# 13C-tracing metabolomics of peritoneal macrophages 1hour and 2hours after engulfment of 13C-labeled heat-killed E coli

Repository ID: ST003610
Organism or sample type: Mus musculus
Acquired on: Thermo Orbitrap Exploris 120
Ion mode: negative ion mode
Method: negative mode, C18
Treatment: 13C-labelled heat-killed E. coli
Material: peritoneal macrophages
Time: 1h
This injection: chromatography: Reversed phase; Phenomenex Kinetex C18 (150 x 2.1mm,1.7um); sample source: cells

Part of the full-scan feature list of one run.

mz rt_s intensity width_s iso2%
92.928 35 6.9e6 1 -
134.895 35 6.7e6 1 -
306.077 35 5.6e6 1 -
216.928 35 2.4e6 1 -
136.892 35 2.1e6 1 -
89.024 35 2.0e6 2 -
128.035 35 2.0e6 1 -
342.000 35 1.6e6 2 -
198.918 35 9.3e5 1 -
135.895 35 8.6e5 1 -
80.917 35 8.2e5 5 -
159.965 35 7.8e5 1 -
94.925 35 1.3e7 1 -
154.928 35 5.9e6 1 -
156.925 35 1.9e6 1 -
152.884 35 1.5e6 1 -
150.887 35 1.5e6 1 -
234.869 35 1.2e6 1 -
127.001 36 1.6e7 1 -
116.972 36 6.2e6 1 49
300.877 36 7.0e5 1 -
112.986 36 1.3e7 1 -
102.957 36 9.2e6 2 -
104.954 36 2.7e6 2 -
124.007 36 2.3e6 1 -
164.957 36 1.6e6 3 -
324.922 36 1.4e6 1 -
326.919 36 1.1e6 1 -
406.925 36 1.0e6 1 -
244.898 36 9.7e5 1 -
338.937 36 9.4e5 2 -
254.926 36 9.2e5 3 -
310.906 36 8.6e5 1 -
242.919 36 7.8e5 1 -
392.909 36 7.3e5 1 -
348.966 36 3.9e6 2 31
430.969 36 2.9e6 2 30
362.982 36 2.8e6 2 31
266.963 36 2.5e6 3 35
334.951 36 2.3e6 3 -
280.979 36 2.0e6 3 -
416.954 36 2.0e6 2 29
444.985 36 1.9e6 2 30
498.957 36 1.6e6 3 -
268.942 36 1.5e6 3 -
252.947 36 1.3e6 3 -
178.973 36 1.3e6 3 -
282.958 36 1.1e6 3 -
306.026 36 1.0e6 3 -
350.945 36 9.4e5 3 -
402.938 36 9.0e5 3 -
320.935 36 8.7e5 4 -
488.928 36 7.7e5 2 -
336.948 36 7.4e5 3 -
470.033 36 6.6e5 3 -
282.976 36 6.5e5 2 -
570.931 36 6.5e5 2 -
112.986 37 1.3e7 2 -
237.091 37 1.9e6 1 -
512.972 37 1.9e6 3 33
594.976 37 1.3e6 3 30
580.960 37 1.1e6 3 -
181.072 37 8.7e5 1 -
676.978 37 7.0e5 2 -
127.001 37 3.4e7 1 1
426.982 37 2.8e6 6 -
262.976 37 2.3e6 7 -
194.989 37 2.0e6 4 -
526.988 37 1.1e6 2 28
412.967 37 9.4e5 7 -
215.033 37 9.1e5 2 -
566.944 37 7.8e5 2 -
179.056 37 7.4e5 2 -
484.941 37 7.2e5 3 34
141.017 37 4.4e7 1 1
373.010 37 1.2e7 3 2
291.007 37 1.2e7 5 2
305.023 37 1.2e7 3 -
387.026 37 8.9e6 3 2
455.014 37 8.1e6 3 3
358.995 37 7.9e6 6 2
276.992 37 6.8e6 6 -
440.998 37 5.6e6 3 -
537.017 37 5.3e6 3 4
223.020 37 5.3e6 5 -
469.029 37 4.6e6 3 -
209.004 37 4.4e6 2 -
523.001 37 4.1e6 3 -
344.979 37 3.3e6 6 -
551.033 37 2.7e6 2 -
619.020 37 2.6e6 2 6
605.004 37 2.6e6 2 5
508.985 37 2.3e6 3 -
590.989 37 1.5e6 3 -
687.007 37 1.5e6 2 -
145.963 37 1.5e6 1 -
701.023 37 1.4e6 2 -
633.036 37 1.3e6 2 -
672.992 37 9.2e5 3 -
662.963 37 7.8e5 2 31
608.991 37 7.2e5 2 -
552.991 37 6.7e5 2 -
127.001 37 3.3e7 2 1
388.984 37 6.8e5 3 -
470.988 37 6.7e5 2 -
96.970 38 3.5e6 3 -
494.970 38 8.6e5 6 -
128.005 40 1.1e6 1 -
209.004 40 3.1e6 4 -
194.989 40 1.6e6 2 -
330.964 40 1.0e6 7 -
127.001 41 3.0e7 4 -
112.986 41 1.4e7 2 -
141.017 41 3.5e7 4 -
331.000 41 8.4e5 5 -
112.986 42 1.1e7 2 -
316.984 42 6.9e5 5 -
99.006 42 7.9e5 6 -
145.963 43 1.5e6 5 -
112.986 43 8.1e6 2 -
116.929 45 1.4e6 3 -
194.906 46 9.9e5 7 -
112.986 47 8.7e5 1 -
112.986 47 8.4e5 1 -
96.970 47 6.8e5 2 -
116.929 48 1.3e6 2 -
202.079 48 1.2e6 2 -
202.079 49 1.2e6 1 -
145.963 49 1.2e6 6 -
202.079 50 1.2e6 2 -
116.929 50 1.3e6 4 -
194.906 52 7.3e5 16 -
202.079 52 1.2e6 2 -
116.929 53 1.2e6 2 -
202.079 54 1.1e6 2 -
116.929 55 1.2e6 1 -
145.963 55 1.2e6 3 -
116.929 56 1.2e6 2 -
145.963 58 1.2e6 1 -
116.929 58 1.2e6 2 -
202.079 58 1.2e6 4 -
145.963 60 1.2e6 1 -
202.079 60 1.2e6 2 -
145.963 62 1.1e6 1 -
202.079 63 1.1e6 5 -
145.963 66 1.2e6 3 -
202.079 66 1.1e6 1 -
202.079 67 1.2e6 4 -
116.929 68 1.2e6 5 -
145.963 68 1.2e6 4 -
116.929 69 1.1e6 2 -
202.079 71 1.2e6 2 -
145.963 72 1.2e6 3 -
116.929 72 1.1e6 2 -
145.963 74 1.2e6 2 -
116.929 76 1.2e6 2 -
202.079 78 1.2e6 14 -
145.963 82 1.2e6 2 -
116.929 82 1.1e6 3 -
116.929 84 1.1e6 4 -
145.963 85 1.2e6 4 -
116.929 87 1.2e6 2 -
202.079 87 1.2e6 2 -
145.963 88 1.2e6 6 -
116.929 89 1.1e6 4 -
116.929 93 1.1e6 6 -
145.963 94 1.2e6 1 -
202.079 96 1.2e6 9 -
145.963 97 1.2e6 4 -
116.929 97 1.1e6 1 -
116.929 98 1.0e6 3 -
116.929 100 8.8e5 3 -
103.040 102 9.0e5 1 -
145.963 103 1.2e6 2 -
112.986 103 6.5e5 1 -
207.012 104 9.2e5 1 4
145.963 105 1.3e6 2 -
168.989 105 1.2e6 1 -
171.103 105 1.1e6 2 -
221.082 105 2.4e6 1 -
215.129 106 1.8e6 2 -
145.963 106 1.3e6 1 -
207.106 107 1.0e6 2 -
221.121 107 2.9e6 2 -
447.187 107 1.1e6 1 -
248.080 108 4.5e6 2 -
497.167 108 7.1e5 2 10
145.963 108 1.5e6 4 -
251.096 108 9.7e5 2 -
353.032 108 8.4e5 4 -
185.118 108 7.6e5 4 -
112.986 108 1.2e6 5 -
187.134 108 1.0e6 1 -
221.121 108 4.3e6 1 -
299.044 108 2.7e6 4 2
287.080 108 1.1e6 6 -
127.001 108 7.6e5 3 -
171.103 108 7.1e5 4 -
149.061 108 7.0e5 2 -
116.929 109 4.2e6 2 -
228.160 109 8.7e5 2 -
239.078 109 3.1e7 6 7
221.067 109 1.0e6 5 -
285.083 109 1.8e7 5 2
299.099 109 6.8e6 6 6
240.077 109 3.2e6 5 5
286.083 109 1.4e6 6 5
339.003 109 1.3e6 6 10
443.142 109 9.2e5 5 19
275.054 110 9.3e6 6 39
116.929 110 5.5e6 2 -
276.054 110 9.2e5 5 34
533.224 110 2.5e6 2 6
207.106 110 1.7e6 3 -
134.895 110 1.1e6 4 -
141.017 111 7.8e5 7 -
145.963 111 1.4e6 4 -
242.176 111 1.6e7 2 1
315.181 111 8.0e5 2 -
127.001 112 7.4e5 8 -
207.106 112 2.4e6 3 -
619.261 112 1.5e6 2 7
201.150 112 6.8e5 2 -
221.121 112 7.6e6 4 -
345.050 112 8.4e5 9 -
283.104 113 1.1e6 9 -
237.098 113 1.3e6 9 -
112.986 113 9.7e5 8 -
243.160 113 2.3e6 2 -
253.145 113 9.2e5 2 -
222.125 113 9.2e5 9 -
161.100 113 8.0e5 8 -
705.298 114 9.9e5 2 13
116.929 114 5.4e6 4 -
277.184 115 2.7e6 2 4
297.153 115 2.8e7 2 4
265.148 115 1.0e7 2 4
145.963 115 1.4e6 1 -
568.362 115 6.7e5 7 -
215.165 116 1.7e6 2 -
791.334 116 7.6e5 2 -
291.200 116 2.0e6 2 4
134.895 116 1.9e6 1 -
199.134 116 6.8e5 6 -
213.150 116 4.0e6 2 -
145.963 116 1.4e6 1 -
145.963 117 1.4e6 1 -
211.127 117 9.2e5 10 -
369.127 117 8.6e5 2 35
311.169 117 7.9e7 2 4
411.094 117 1.1e6 2 -
379.156 117 1.0e6 2 -
279.164 117 8.6e5 2 -
623.345 117 7.2e5 1 -
293.176 118 7.1e6 2 -
309.174 118 4.4e6 1 10
116.929 118 5.0e6 4 -
305.216 118 8.2e5 2 -
141.017 118 6.6e5 2 -
353.200 118 3.4e6 2 4
421.227 119 6.9e5 2 -
325.184 119 6.2e7 2 4
293.180 119 2.7e6 1 -
277.145 119 1.2e6 2 -
397.227 119 1.2e6 2 -
425.110 119 9.1e5 2 -
365.088 120 2.2e6 3 8
351.073 120 1.9e6 3 -
143.108 121 1.4e6 2 -
339.200 121 2.6e7 2 5
116.929 121 5.3e6 1 -
473.283 121 2.1e6 1 -
337.206 121 1.5e6 1 -
239.060 122 7.9e6 1 9
223.028 122 3.1e6 2 11
240.059 122 1.1e6 2 -
417.211 122 7.1e5 2 -
116.929 122 5.0e6 2 -
381.232 122 9.6e5 1 -
804.576 123 8.1e5 18 -
243.197 123 1.5e6 2 -
239.129 124 1.4e6 1 -
958.518 124 6.7e5 7 -
227.165 124 6.7e5 2 -
285.207 124 6.8e5 2 -
126.965 125 6.9e5 41 -
959.525 125 2.4e6 7 -
959.019 125 8.6e5 7 -
371.138 125 7.6e5 13 -
357.123 126 1.7e6 13 -
429.180 126 1.6e6 14 15
443.196 126 7.4e5 12 -
389.292 126 7.3e5 3 -
157.123 126 1.4e7 2 -
473.218 126 1.2e7 2 5
459.203 126 8.7e6 2 4
419.151 126 5.5e6 18 -
116.929 126 5.1e6 3 -
449.174 126 3.0e6 2 32
487.419 126 2.8e6 2 -
463.328 126 9.8e5 2 -
446.171 126 9.1e5 13 -
383.175 126 8.7e5 14 -
255.197 127 2.3e6 2 -
421.148 127 2.3e6 18 -
211.134 127 3.7e6 2 -
365.164 127 5.6e6 17 11
420.153 127 8.1e5 17 -
389.322 128 6.5e5 5 -
313.239 128 9.8e5 2 -
366.222 128 2.1e6 6 -
171.139 129 1.5e6 1 -
315.254 129 1.2e7 2 1
351.231 129 2.4e6 2 28
428.874 129 9.6e5 2 -
257.176 130 1.8e7 2 -
587.471 130 3.8e6 1 6
563.381 130 1.5e6 2 -
243.197 130 6.5e5 2 -
313.079 130 2.7e6 2 -
465.307 130 1.4e6 13 -
366.222 131 2.8e6 2 -
255.233 131 1.1e6 25 -
521.397 131 6.7e5 12 -
171.139 131 1.4e7 2 -
501.435 131 4.0e6 2 5
477.344 131 1.5e6 2 -
389.322 131 9.7e5 13 -
375.278 131 8.0e5 7 -
367.215 132 1.8e6 11 -
347.262 132 1.3e6 15 -
391.289 132 9.6e5 16 -
413.166 132 6.7e5 5 -
351.203 132 4.0e7 13 -
391.315 132 5.2e6 20 -
366.222 132 4.2e6 2 -
425.185 132 4.1e6 16 -
361.278 132 2.3e6 20 -
307.194 132 2.0e6 12 -
403.289 132 1.4e6 16 -
451.291 132 1.2e6 15 -
403.325 132 9.8e5 13 -
412.171 132 8.9e5 12 -
611.402 132 1.0e6 9 -
271.228 132 4.5e6 2 -
352.202 132 1.8e6 12 -
411.170 133 6.0e6 13 -
327.254 133 1.1e6 2 -
353.207 133 8.7e5 8 -
389.309 133 1.9e8 24 -
375.293 133 1.3e8 17 3
365.219 133 2.6e7 14 -
305.197 133 2.5e7 14 1
519.391 133 1.6e7 13 6
533.406 133 1.1e7 21 6
453.271 133 8.0e6 23 -
306.197 133 1.7e6 14 23
579.358 133 1.4e6 12 -
313.239 133 9.8e5 2 -
417.341 133 9.6e5 19 -
687.579 133 8.6e5 13 -
407.266 133 2.7e6 23 -
449.294 133 2.6e6 11 -
473.385 133 1.8e6 16 -
392.309 133 1.6e6 22 -
426.188 133 7.0e5 10 -
865.502 134 8.0e5 1 -
116.929 134 1.3e7 3 -
269.212 134 1.1e6 4 -
283.264 134 7.4e5 26 -
391.306 134 6.5e6 23 -
818.592 134 9.7e5 23 -
202.079 135 3.6e6 109 -
789.548 135 2.0e6 14 -
701.594 135 8.5e5 16 -
389.292 135 1.1e6 10 -
844.607 135 7.3e5 11 -
366.222 135 2.9e6 2 -
454.274 135 1.9e6 22 -
136.892 135 5.1e6 9 -
468.290 135 2.4e6 24 -
375.309 136 7.6e5 7 -
469.282 136 7.7e5 18 -
116.929 136 2.9e7 4 -
467.287 136 1.1e7 24 -
835.533 136 8.8e5 11 -
788.545 137 3.8e6 13 -
185.155 137 1.6e6 2 -
515.450 137 1.1e6 2 -
812.544 137 7.4e5 15 -
297.244 137 1.4e6 2 -
145.963 137 1.8e6 17 -
533.352 137 1.2e6 18 -
158.939 138 2.6e6 5 -
746.514 138 6.7e5 6 -
786.529 138 2.2e6 14 -
838.561 138 1.7e6 13 -
470.261 138 1.6e6 26 -
834.529 138 1.6e6 11 -
329.288 138 1.2e6 20 -
